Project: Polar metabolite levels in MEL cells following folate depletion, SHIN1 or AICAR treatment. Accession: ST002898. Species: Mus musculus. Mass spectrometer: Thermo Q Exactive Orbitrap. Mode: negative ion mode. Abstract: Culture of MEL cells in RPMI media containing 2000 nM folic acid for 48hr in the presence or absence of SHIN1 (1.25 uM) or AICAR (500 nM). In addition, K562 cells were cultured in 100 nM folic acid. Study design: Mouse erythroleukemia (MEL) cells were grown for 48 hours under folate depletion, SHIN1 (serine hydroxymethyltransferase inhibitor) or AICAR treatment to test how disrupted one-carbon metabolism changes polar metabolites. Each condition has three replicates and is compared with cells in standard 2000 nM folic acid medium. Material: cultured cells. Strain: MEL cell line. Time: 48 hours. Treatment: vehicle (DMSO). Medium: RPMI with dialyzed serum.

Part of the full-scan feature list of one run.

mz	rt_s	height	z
94.980	20	4.4e6	-
94.980	38	4.5e6	-
94.980	47	4.8e6	-
94.980	70	4.7e6	-
94.980	74	4.8e6	-
94.980	86	4.7e6	-
819.520	98	1.5e6	1
773.537	98	9.7e5	1
885.552	100	1.7e6	1
747.519	100	1.2e6	1
883.537	100	1.2e6	1
325.184	105	1.4e6	1
293.176	105	1.1e6	1
265.147	107	6.2e6	1
336.327	107	1.5e6	1
309.174	107	1.5e6	1
298.942	108	4.6e7	1
283.264	108	6.5e6	1
792.543	108	2.1e6	1
820.573	108	2.0e6	1
818.558	108	1.8e6	1
846.590	108	1.2e6	1
281.248	108	1.1e6	1
255.232	110	1.2e7	1
374.245	110	1.1e7	1
199.170	115	9.4e5	1
257.030	120	1.2e6	1
171.139	121	2.8e6	1
157.123	123	1.1e7	1
165.041	123	6.2e6	1
556.326	123	1.0e6	1
143.107	127	8.4e6	1
94.980	127	5.5e6	-
168.030	127	1.1e6	1
242.176	130	3.3e6	1
307.112	130	2.6e6	1
89.024	130	1.0e6	-
259.045	131	1.6e6	1
489.088	131	1.3e6	1
173.009	131	1.1e6	1
129.092	133	1.4e7	1
216.051	134	1.6e7	1
262.056	134	6.7e6	1
156.030	134	5.6e6	1
158.046	134	3.2e6	1
184.025	134	2.4e6	1
188.056	134	1.6e6	1
346.041	134	1.6e6	1
169.062	134	1.5e6	-
197.056	134	1.2e6	-
228.051	134	1.0e6	-
202.035	136	1.7e6	1
289.056	136	1.5e6	1
237.124	136	1.4e6	1
219.050	136	9.4e5	-
115.076	137	8.7e6	-
228.015	137	4.3e6	1
212.020	137	1.7e6	1
221.066	137	1.6e6	1
145.014	137	9.5e5	-
99.009	139	3.8e6	1
183.041	139	3.7e6	1
182.046	144	9.7e5	1
240.051	146	2.1e6	1
298.942	146	1.9e6	-
193.025	147	1.1e6	1
197.056	152	1.0e6	1
153.030	153	1.3e6	1
91.022	160	3.9e6	1
275.040	160	2.4e6	1
125.035	163	7.3e7	1
156.030	163	1.1e6	1
245.030	164	6.3e6	1
229.035	164	1.1e6	1
192.066	167	3.4e6	1
256.046	167	3.3e6	1
169.062	167	2.5e6	1
204.051	167	1.8e6	1
105.019	169	6.3e6	-
161.009	170	2.0e6	-
94.980	172	5.8e6	-
84.009	173	1.7e6	1
144.030	174	4.8e6	-
186.040	174	1.3e6	-
101.024	176	1.2e6	-
105.019	177	1.9e7	1
155.046	177	8.0e6	1
133.014	177	1.4e6	1
75.009	177	1.4e6	-
128.035	177	1.4e6	1
157.062	177	1.0e6	1
367.052	179	1.3e6	1
101.061	179	1.2e6	1
286.056	179	9.9e5	1
114.019	183	2.8e6	1
205.035	185	2.0e7	1
419.063	185	1.5e7	1
129.019	185	1.4e7	1
157.014	185	1.3e7	1
190.035	185	3.8e6	1
